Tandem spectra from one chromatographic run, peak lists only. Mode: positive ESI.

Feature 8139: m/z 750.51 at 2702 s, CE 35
472.32=100;
489.58=70;
490.26=72;
500.45=97;
567.47=38;
570.55=22;
608.53=28;
625.39=18;
631.36=21;
714.93=17

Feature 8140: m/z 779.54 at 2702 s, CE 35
352.13=9;
441.34=13;
500.30=100;
501.32=10;
518.21=23;
519.22=11;
557.94=5;
679.86=4;
742.47=4;
762.62=9

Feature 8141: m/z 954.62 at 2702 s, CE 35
267.37=62;
660.41=100;
922.71=15

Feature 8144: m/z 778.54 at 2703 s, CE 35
305.51=8;
339.20=15;
500.33=100;
518.27=38;
615.60=16;
616.35=10;
637.40=10;
639.15=16;
699.29=9;
724.46=7

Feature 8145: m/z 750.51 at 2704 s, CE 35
454.45=26;
470.47=28;
472.26=48;
490.31=100;
500.41=36;
507.61=21;
518.28=45;
553.84=20;
567.45=45;
595.51=17

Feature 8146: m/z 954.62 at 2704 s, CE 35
399.75=8;
613.27=100;
792.40=38;
825.38=14;
858.77=23;
862.16=20;
916.60=81

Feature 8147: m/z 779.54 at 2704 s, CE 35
311.39=10;
387.37=6;
469.13=6;
500.32=100;
501.40=60;
518.11=62;
519.19=48;
595.85=8;
701.18=8;
735.18=5

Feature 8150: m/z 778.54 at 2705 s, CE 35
287.54=5;
444.15=7;
489.80=17;
500.42=100;
518.25=61;
549.00=22;
609.27=10;
623.65=13;
636.55=26;
736.56=8

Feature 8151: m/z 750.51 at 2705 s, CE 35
245.99=12;
309.36=18;
382.29=7;
472.40=50;
490.27=43;
500.31=100;
501.08=11;
517.42=6;
716.35=9;
732.61=17

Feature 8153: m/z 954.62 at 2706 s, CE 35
551.06=100;
574.11=56;
674.32=83;
754.82=42;
779.96=28;
908.18=77

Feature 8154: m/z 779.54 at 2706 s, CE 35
237.21=8;
500.25=100;
501.21=6;
518.32=60;
569.61=5;
595.40=13;
596.37=6;
633.15=5;
667.75=9;
681.67=10

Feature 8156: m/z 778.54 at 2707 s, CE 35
281.18=9;
283.05=13;
476.43=8;
500.37=100;
518.37=21;
548.50=8;
606.07=7;
680.47=8;
719.65=6;
756.50=17

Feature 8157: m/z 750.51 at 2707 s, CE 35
472.38=100;
490.24=57;
500.24=73;
518.43=5;
567.17=6;
583.87=16;
608.87=10;
621.05=12;
659.52=15;
714.75=23

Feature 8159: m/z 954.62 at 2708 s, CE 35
358.10=52;
586.08=17;
672.01=38;
796.65=93;
807.57=100;
846.82=31

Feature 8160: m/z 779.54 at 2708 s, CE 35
421.32=4;
500.37=100;
501.27=18;
518.22=63;
519.50=6;
553.18=11;
595.41=3;
620.47=3;
662.50=4;
680.53=4

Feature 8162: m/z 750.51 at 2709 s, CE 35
354.99=9;
472.28=19;
490.31=15;
493.83=14;
500.42=100;
567.52=14;
569.34=11;
631.34=12;
633.94=14;
696.15=10

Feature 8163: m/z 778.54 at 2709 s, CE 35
323.34=7;
325.49=11;
339.03=8;
473.11=14;
481.30=14;
488.74=14;
500.33=88;
518.32=100;
613.80=12;
662.20=4

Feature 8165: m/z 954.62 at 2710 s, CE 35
483.88=78;
659.44=17;
677.65=10;
783.18=21;
836.72=45;
841.75=100;
861.05=19;
895.87=17;
908.47=48;
926.61=23

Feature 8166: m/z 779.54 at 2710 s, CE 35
278.95=20;
500.35=100;
501.43=51;
518.19=44;
519.28=73;
595.29=25;
605.14=20;
616.53=53;
638.08=32;
678.24=26

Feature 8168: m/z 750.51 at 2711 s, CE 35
309.59=3;
375.19=7;
441.05=9;
472.26=11;
490.13=33;
500.43=100;
518.18=15;
567.64=12;
680.76=8;
732.40=4

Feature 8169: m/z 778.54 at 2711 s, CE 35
500.15=100;
500.84=13;
517.83=26;
518.47=11;
599.81=11;
615.35=11;
616.66=15;
637.25=15;
715.62=6;
759.28=16

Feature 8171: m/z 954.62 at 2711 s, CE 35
369.57=46;
447.10=100;
613.59=27;
630.23=22;
702.45=40;
853.29=52

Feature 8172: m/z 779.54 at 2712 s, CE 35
444.02=14;
462.36=5;
486.39=13;
500.33=100;
501.37=16;
518.32=68;
519.25=7;
528.51=5;
604.77=6;
638.67=5

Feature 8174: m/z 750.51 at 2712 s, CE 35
472.35=87;
490.25=100;
500.66=26;
505.62=11;
567.36=16;
581.91=4;
595.19=13;
607.07=22;
622.24=4;
640.54=24

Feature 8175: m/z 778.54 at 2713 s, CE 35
263.41=22;
278.29=28;
280.28=27;
280.97=18;
444.04=25;
500.34=58;
518.18=100;
619.38=18;
742.13=17;
760.78=17

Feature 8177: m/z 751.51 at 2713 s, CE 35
471.95=28;
473.35=14;
480.40=15;
490.26=64;
491.13=21;
500.33=100;
501.47=30;
567.57=16;
595.55=16;
653.52=11

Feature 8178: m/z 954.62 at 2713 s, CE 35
613.89=40;
667.28=75;
807.71=96;
864.91=100

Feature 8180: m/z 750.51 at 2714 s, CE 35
390.19=20;
441.22=13;
472.48=82;
490.25=100;
495.33=18;
500.28=83;
563.07=6;
595.06=12;
595.91=8;
650.45=34

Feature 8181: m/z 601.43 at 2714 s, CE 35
207.22=6;
209.18=6;
221.22=23;
301.28=6;
375.27=6;
393.27=16;
491.30=29;
509.30=39;
565.42=13;
583.33=100

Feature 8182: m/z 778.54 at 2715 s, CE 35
287.49=25;
400.08=25;
441.22=24;
489.01=59;
500.27=51;
518.20=100;
595.34=33;
616.47=28;
674.78=17;
760.56=64

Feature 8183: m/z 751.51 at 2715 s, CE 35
320.51=13;
473.36=36;
490.13=33;
499.33=9;
500.35=93;
501.33=100;
544.62=14;
568.39=15;
596.43=10;
733.60=18

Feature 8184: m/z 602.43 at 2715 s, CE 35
221.14=19;
222.19=12;
394.23=10;
491.41=8;
492.33=21;
509.27=12;
510.36=27;
566.38=12;
583.42=19;
584.36=100

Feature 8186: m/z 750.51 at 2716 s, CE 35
263.30=13;
413.41=12;
472.56=14;
490.30=40;
500.20=100;
590.40=23;
595.68=9;
630.26=15;
668.71=15;
732.10=16

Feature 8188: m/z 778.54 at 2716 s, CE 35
298.01=19;
323.48=8;
387.25=10;
438.30=7;
500.40=100;
518.49=20;
595.33=7;
637.60=11;
702.41=4;
760.41=41

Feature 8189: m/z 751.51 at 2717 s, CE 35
472.32=62;
490.19=65;
500.24=100;
501.18=20;
505.92=17;
518.17=26;
567.37=32;
568.28=19;
693.35=16;
733.47=33

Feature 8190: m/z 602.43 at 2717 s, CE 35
221.30=18;
222.23=13;
301.16=8;
394.25=8;
492.35=28;
509.36=14;
510.36=32;
566.32=16;
583.89=35;
584.53=100

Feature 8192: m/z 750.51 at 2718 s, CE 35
472.23=100;
490.32=87;
500.43=66;
567.52=26;
578.17=25;
642.37=10;
704.32=6;
733.08=56

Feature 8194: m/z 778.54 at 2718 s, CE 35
365.50=18;
425.25=17;
500.27=100;
505.10=18;
517.77=41;
518.37=88;
595.33=21;
602.43=24;
680.90=19;
742.57=14

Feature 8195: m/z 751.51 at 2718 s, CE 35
472.42=22;
473.44=29;
490.38=65;
491.53=42;
500.33=100;
501.23=24;
573.48=12;
588.61=18;
609.88=14;
677.16=18

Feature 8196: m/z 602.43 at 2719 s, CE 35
221.17=15;
222.24=8;
393.28=6;
394.24=8;
491.29=8;
492.35=20;
509.39=10;
510.40=25;
566.40=17;
584.28=100

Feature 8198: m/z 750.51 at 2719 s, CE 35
472.37=100;
480.19=25;
489.96=90;
500.51=67;
517.87=22;
567.42=24;
595.11=11;
632.34=43

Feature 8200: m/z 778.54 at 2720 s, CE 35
373.38=17;
421.26=5;
441.39=12;
500.40=100;
518.44=34;
595.57=6;
615.38=5;
680.07=3;
742.39=8;
759.22=4

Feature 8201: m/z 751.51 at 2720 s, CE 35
455.38=12;
472.16=21;
473.45=8;
490.23=100;
491.29=14;
500.26=46;
501.39=19;
567.41=23;
608.35=7;
721.43=9

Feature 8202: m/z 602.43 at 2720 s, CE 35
221.11=24;
222.11=8;
393.29=11;
394.31=12;
492.38=30;
509.36=9;
510.40=36;
566.38=15;
583.51=23;
584.42=100

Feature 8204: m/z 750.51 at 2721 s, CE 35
472.40=100;
490.33=100;
500.28=97;
518.21=82;
532.18=22;
567.27=23;
569.06=27;
584.86=26;
594.84=29;
706.22=24

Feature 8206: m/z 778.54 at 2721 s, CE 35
316.93=5;
455.12=6;
472.57=8;
500.43=100;
518.17=37;
601.46=5;
605.31=6;
614.29=12;
637.28=12;
732.15=6

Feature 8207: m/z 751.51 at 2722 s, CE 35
366.78=15;
413.06=14;
449.98=28;
472.19=78;
490.22=53;
491.28=30;
498.14=16;
500.32=100;
501.37=18;
518.86=48

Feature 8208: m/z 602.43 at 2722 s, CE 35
221.17=17;
222.30=7;
393.21=6;
394.22=11;
491.40=5;
492.32=20;
509.53=7;
510.39=23;
566.45=11;
584.24=100

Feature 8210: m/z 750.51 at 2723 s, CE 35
424.92=47;
490.25=100;
493.32=12;
500.28=69;
518.35=16;
550.16=73;
595.27=10;
609.40=13;
638.27=25;
681.07=21

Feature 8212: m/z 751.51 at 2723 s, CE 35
285.13=32;
416.12=16;
472.51=29;
473.36=57;
490.01=49;
500.39=100;
501.39=19;
568.62=16;
708.20=17;
729.63=30

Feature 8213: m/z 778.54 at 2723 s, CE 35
307.12=9;
350.01=6;
494.34=6;
500.33=100;
518.43=7;
585.43=11;
595.65=7;
601.21=4;
637.50=6;
761.41=8

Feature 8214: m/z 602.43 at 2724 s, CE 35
221.21=26;
393.25=10;
394.26=14;
491.38=10;
492.35=24;
509.22=10;
510.38=37;
566.33=19;
583.52=34;
584.42=100

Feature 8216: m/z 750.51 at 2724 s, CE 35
307.18=17;
472.34=35;
490.13=41;
500.35=100;
659.50=34;
673.74=15;
691.16=19;
702.76=11;
731.57=14;
732.37=14

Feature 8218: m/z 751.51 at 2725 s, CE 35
472.18=52;
473.03=30;
490.31=100;
491.19=43;
500.41=43;
501.26=37;
518.12=14;
519.37=6;
595.22=10;
596.50=13

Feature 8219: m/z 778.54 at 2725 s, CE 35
371.74=64;
436.47=61;
500.46=100;
502.34=15;
518.08=42;
522.32=93;
587.95=18;
595.21=52;
650.48=15;
760.16=56

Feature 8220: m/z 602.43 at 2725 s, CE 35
221.05=15;
222.27=8;
394.34=9;
422.31=6;
491.47=7;
492.37=16;
509.36=12;
510.28=29;
566.31=12;
584.30=100

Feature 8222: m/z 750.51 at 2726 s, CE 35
271.22=6;
472.39=41;
489.44=15;
490.59=45;
500.31=100;
518.24=10;
524.38=29;
588.26=8;
686.72=7;
714.41=4

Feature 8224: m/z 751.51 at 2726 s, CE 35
441.47=16;
445.19=18;
472.35=73;
473.12=24;
490.27=100;
491.44=46;
500.39=72;
501.44=26;
567.79=29;
595.37=17

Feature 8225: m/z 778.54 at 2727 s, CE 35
453.29=13;
455.33=14;
456.27=12;
500.43=84;
514.55=19;
518.26=100;
585.55=14;
595.64=13;
718.56=13;
759.46=36

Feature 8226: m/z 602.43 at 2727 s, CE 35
221.15=18;
222.25=12;
393.17=8;
394.30=11;
492.39=17;
509.44=15;
510.32=36;
566.41=15;
583.83=28;
584.50=100

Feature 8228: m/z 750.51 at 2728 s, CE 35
275.46=24;
413.37=52;
441.29=12;
471.41=14;
472.45=100;
490.24=45;
500.40=20;
518.42=17;
567.10=20;
595.11=53

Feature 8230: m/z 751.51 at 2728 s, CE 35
420.41=12;
472.43=24;
490.25=50;
500.40=100;
501.25=19;
518.65=24;
592.55=24;
595.43=19;
689.75=16;
723.85=15

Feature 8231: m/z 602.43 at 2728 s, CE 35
221.19=18;
222.33=13;
394.26=12;
491.37=8;
492.40=22;
509.42=8;
510.40=32;
566.48=17;
583.56=9;
584.38=100

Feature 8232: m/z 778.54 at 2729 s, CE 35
318.20=9;
362.44=28;
401.16=13;
500.26=100;
518.29=86;
557.27=10;
637.43=25;
639.39=10;
718.13=23;
740.67=12

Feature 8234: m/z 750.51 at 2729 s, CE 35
366.82=18;
472.30=48;
490.11=100;
500.22=39;
518.41=38;
567.58=8;
595.42=19;
631.22=18;
637.64=14

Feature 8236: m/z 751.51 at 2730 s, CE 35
309.28=30;
396.40=19;
472.28=34;
490.25=88;
501.06=60;
501.75=18;
518.42=100;
519.41=24;
709.76=24;
735.28=21

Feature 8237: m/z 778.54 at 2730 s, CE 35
307.41=16;
345.27=45;
359.25=17;
406.61=16;
475.45=14;
500.28=81;
518.36=100;
636.75=12;
637.42=14;
665.87=12

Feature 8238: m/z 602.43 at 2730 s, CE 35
221.14=14;
222.27=9;
286.45=6;
394.30=9;
491.36=5;
492.29=16;
509.46=8;
510.32=28;
566.36=12;
584.26=100

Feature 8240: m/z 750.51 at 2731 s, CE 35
391.73=21;
472.32=84;
478.23=10;
490.38=76;
500.26=100;
564.05=6;
595.54=14;
626.64=4;
696.56=4

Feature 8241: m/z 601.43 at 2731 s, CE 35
211.23=5;
221.30=26;
287.26=7;
301.27=4;
393.30=15;
421.31=4;
491.34=26;
509.30=31;
565.32=11;
583.31=100

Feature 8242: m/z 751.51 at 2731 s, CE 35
397.03=36;
470.34=17;
472.24=38;
490.24=67;
491.25=47;
500.38=100;
501.36=28;
518.23=25;
629.36=21;
709.06=25

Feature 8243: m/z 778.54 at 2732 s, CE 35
451.04=22;
499.63=21;
500.46=100;
518.34=49;
595.41=18;
598.38=26;
718.59=20;
719.36=44;
742.19=23;
760.51=44

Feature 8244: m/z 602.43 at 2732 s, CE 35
221.24=15;
222.25=6;
301.32=5;
393.19=6;
394.32=8;
492.37=16;
509.45=5;
510.39=25;
566.32=10;
584.31=100

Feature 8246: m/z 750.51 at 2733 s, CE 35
315.38=8;
371.30=10;
413.32=24;
472.64=16;
490.13=7;
500.12=100;
500.79=20;
518.44=12;
567.62=15;
595.56=15

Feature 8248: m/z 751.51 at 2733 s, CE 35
472.59=62;
473.24=42;
491.26=54;
500.47=100;
501.55=38;
517.97=76;
519.16=49;
567.32=32;
610.27=25;
732.96=76

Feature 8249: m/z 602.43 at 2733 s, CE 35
221.20=19;
222.27=9;
287.22=7;
394.36=10;
492.31=23;
509.31=11;
510.34=28;
566.37=18;
583.48=25;
584.35=100

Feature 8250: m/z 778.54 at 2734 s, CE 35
223.01=13;
307.20=31;
327.21=14;
395.30=18;
500.32=100;
502.38=13;
516.11=18;
518.47=54;
647.20=21;
681.31=40

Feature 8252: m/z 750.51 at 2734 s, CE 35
288.93=23;
353.28=46;
472.18=23;
490.12=15;
500.33=100;
518.10=34;
522.64=10;
530.80=8;
543.33=57;
567.43=26

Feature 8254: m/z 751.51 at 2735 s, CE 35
472.12=30;
473.08=24;
490.19=100;
491.21=13;
500.36=45;
501.26=36;
518.39=13;
519.32=54;
567.49=35;
594.49=9

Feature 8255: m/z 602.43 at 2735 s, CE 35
221.16=20;
222.24=8;
376.34=7;
394.24=9;
492.36=22;
509.18=11;
510.36=34;
566.42=15;
583.63=19;
584.39=100

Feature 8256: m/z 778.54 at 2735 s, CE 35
285.41=27;
303.62=10;
341.23=14;
389.16=16;
500.29=99;
518.36=100;
583.31=45;
595.57=24;
711.74=8;
760.48=18

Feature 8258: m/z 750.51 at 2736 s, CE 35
472.28=72;
490.21=100;
500.29=52;
518.54=8;
567.37=74;
569.27=27;
595.17=10;
721.22=15

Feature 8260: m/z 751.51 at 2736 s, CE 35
326.46=10;
421.40=20;
472.17=32;
490.11=21;
491.11=43;
500.47=82;
501.40=100;
595.55=11;
596.58=13;
733.31=21

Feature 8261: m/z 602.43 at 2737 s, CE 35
221.18=15;
222.26=7;
375.26=5;
394.31=11;
491.34=5;
492.34=17;
509.29=7;
510.39=25;
566.53=9;
584.38=100

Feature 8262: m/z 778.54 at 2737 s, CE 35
317.06=30;
500.43=53;
518.31=100;
571.16=6;
595.83=50;
597.56=30;
602.12=16;
637.03=23;
637.67=10;
644.52=7

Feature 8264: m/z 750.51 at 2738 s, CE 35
472.10=51;
490.08=65;
500.32=100;
518.20=53;
567.48=19;
588.64=11;
609.17=25;
611.35=23;
700.39=20;
722.51=12

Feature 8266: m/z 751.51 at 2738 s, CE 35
313.34=8;
472.42=81;
473.42=26;
490.25=88;
491.39=44;
500.27=100;
501.37=16;
518.28=15;
596.49=9;
636.36=11

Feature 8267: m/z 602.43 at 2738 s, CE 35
221.18=15;
222.23=10;
301.24=7;
393.31=6;
491.50=7;
492.27=18;
509.51=6;
510.37=30;
566.44=14;
584.29=100

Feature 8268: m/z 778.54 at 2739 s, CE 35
359.33=11;
446.29=12;
489.14=33;
500.42=100;
518.21=82;
595.56=20;
606.29=21;
637.42=11;
718.39=18;
759.63=12

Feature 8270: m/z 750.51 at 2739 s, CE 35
223.15=13;
395.33=26;
472.20=32;
490.32=60;
500.42=100;
518.45=33;
567.36=15;
595.48=18;
691.78=28;
692.79=14

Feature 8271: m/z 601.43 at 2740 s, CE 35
221.20=21;
237.43=7;
301.26=6;
367.26=5;
375.20=6;
393.15=13;
491.42=20;
509.46=33;
565.36=15;
583.42=100

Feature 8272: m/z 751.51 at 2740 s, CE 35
472.28=33;
473.64=27;
490.31=54;
500.91=100;
501.76=68;
518.18=72;
549.41=22;
690.92=31;
732.96=93;
749.47=58

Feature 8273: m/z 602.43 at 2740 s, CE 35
221.18=23;
393.29=9;
394.23=10;
491.44=10;
492.38=23;
509.49=12;
510.44=31;
566.35=16;
583.45=20;
584.36=100

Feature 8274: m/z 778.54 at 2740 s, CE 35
381.08=5;
466.21=15;
500.36=100;
518.17=54;
595.77=5;
601.65=17;
667.16=7;
680.43=5;
703.20=8;
760.37=14

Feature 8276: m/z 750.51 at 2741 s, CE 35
373.18=36;
472.34=100;
490.15=41;
490.77=25;
500.22=60;
518.24=31;
567.50=34;
591.49=10;
609.34=7;
732.47=12

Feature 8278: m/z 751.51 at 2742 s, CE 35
472.36=100;
473.25=7;
490.17=82;
491.06=24;
500.37=54;
513.28=12;
518.41=54;
567.38=29;
595.05=13;
595.71=8

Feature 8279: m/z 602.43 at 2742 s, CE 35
221.13=20;
287.35=9;
394.27=12;
491.54=9;
492.46=21;
509.40=9;
510.28=34;
566.35=15;
583.71=21;
584.32=100

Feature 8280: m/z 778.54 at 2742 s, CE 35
472.19=10;
486.09=9;
496.35=8;
500.41=100;
518.24=17;
553.72=8;
637.49=14;
688.12=15;
718.41=10;
734.99=15

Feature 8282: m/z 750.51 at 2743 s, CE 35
289.13=11;
374.90=10;
455.06=8;
472.21=51;
490.37=34;
500.39=70;
518.32=100;
567.38=26;
653.18=18

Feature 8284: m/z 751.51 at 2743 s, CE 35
413.44=47;
472.38=82;
473.36=44;
490.34=59;
500.24=87;
518.26=82;
568.38=61;
595.53=23;
686.79=24;
721.74=100

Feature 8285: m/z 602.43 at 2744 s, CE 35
221.15=19;
222.24=8;
393.33=5;
394.35=12;
492.38=27;
509.31=8;
510.31=35;
566.35=21;
583.82=30;
584.50=100

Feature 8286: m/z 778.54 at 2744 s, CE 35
450.39=10;
494.43=13;
500.34=100;
518.44=52;
533.71=12;
658.63=7;
718.24=10;
726.61=7;
754.60=7;
759.76=25

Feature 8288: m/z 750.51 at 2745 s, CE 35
259.37=35;
267.12=20;
472.19=100;
490.09=24;
500.39=69;
518.59=23;
529.42=18;
567.63=46;
609.79=12;
697.19=38

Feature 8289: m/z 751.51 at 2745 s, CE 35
472.33=49;
490.10=77;
491.09=17;
500.07=93;
501.26=100;
518.32=34;
519.11=63;
567.28=21;
596.57=28;
601.73=49

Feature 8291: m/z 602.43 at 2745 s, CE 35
203.17=5;
209.12=5;
221.13=19;
222.24=14;
394.22=13;
492.38=19;
509.30=8;
510.34=32;
566.39=13;
584.30=100

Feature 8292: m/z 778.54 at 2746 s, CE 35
307.23=18;
500.41=100;
518.22=59;
595.56=23;
617.49=21;
648.05=29;
657.10=24;
746.67=19;
748.49=19;
756.57=15

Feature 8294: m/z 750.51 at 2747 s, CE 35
317.66=28;
472.06=98;
490.23=100;
500.33=97;
518.32=43;
562.22=47;
578.32=37;
595.28=41;
603.37=27;
616.27=28

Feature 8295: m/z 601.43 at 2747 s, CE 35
203.25=5;
207.29=5;
209.24=9;
221.19=25;
301.23=6;
393.29=16;
491.34=20;
509.39=33;
565.34=19;
583.33=100

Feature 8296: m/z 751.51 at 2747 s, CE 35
359.46=12;
367.33=13;
395.37=16;
472.18=42;
490.24=71;
491.44=22;
500.17=100;
501.34=23;
518.35=75;
567.56=32

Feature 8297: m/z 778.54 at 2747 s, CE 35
498.30=14;
500.29=51;
503.50=18;
518.20=28;
553.57=100;
567.40=16;
576.01=12;
595.64=35;
636.82=17;
719.34=13

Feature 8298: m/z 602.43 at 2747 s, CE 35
221.18=20;
222.12=13;
302.22=9;
393.06=6;
394.33=16;
492.33=20;
509.35=9;
510.40=30;
566.33=14;
584.37=100

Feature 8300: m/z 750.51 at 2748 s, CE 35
472.23=59;
490.27=67;
500.39=100;
518.34=70;
567.86=5;
588.15=37;
595.62=8

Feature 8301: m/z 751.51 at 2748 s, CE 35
472.40=100;
490.40=33;
500.42=27;
501.54=54;
518.30=52;
595.39=24;
629.35=26;
633.09=37;
639.40=16;
653.64=28

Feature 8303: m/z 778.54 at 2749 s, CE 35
326.59=15;
498.46=17;
500.34=100;
518.30=50;
553.41=25;
554.94=48;
595.23=11;
601.68=10;
691.31=14;
762.09=22

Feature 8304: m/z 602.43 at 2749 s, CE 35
221.09=13;
222.10=10;
301.14=11;
376.38=9;
492.49=25;
509.22=8;
510.34=31;
566.48=19;
583.90=25;
584.52=100

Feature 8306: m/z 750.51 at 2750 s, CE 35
472.27=100;
490.16=15;
498.32=17;
500.49=95;
518.43=16;
524.21=20;
567.71=25;
595.36=20;
691.41=24;
714.78=15

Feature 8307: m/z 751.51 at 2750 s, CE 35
472.52=100;
473.49=13;
490.34=36;
491.50=14;
500.28=55;
501.50=18;
647.37=19;
685.32=22;
691.71=12;
733.60=20

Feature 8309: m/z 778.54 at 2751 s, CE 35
389.53=11;
486.19=12;
500.36=100;
518.23=26;
566.07=14;
567.25=9;
637.49=9;
647.61=10;
653.88=8;
760.33=8

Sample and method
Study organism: Spinacia oleracea
Instrument: LTQ-FT (Thermo Fisher Scientific)
Sample: organism: Spinacia oleracea; tissue: leaf; cultivar: Kanaji
Project: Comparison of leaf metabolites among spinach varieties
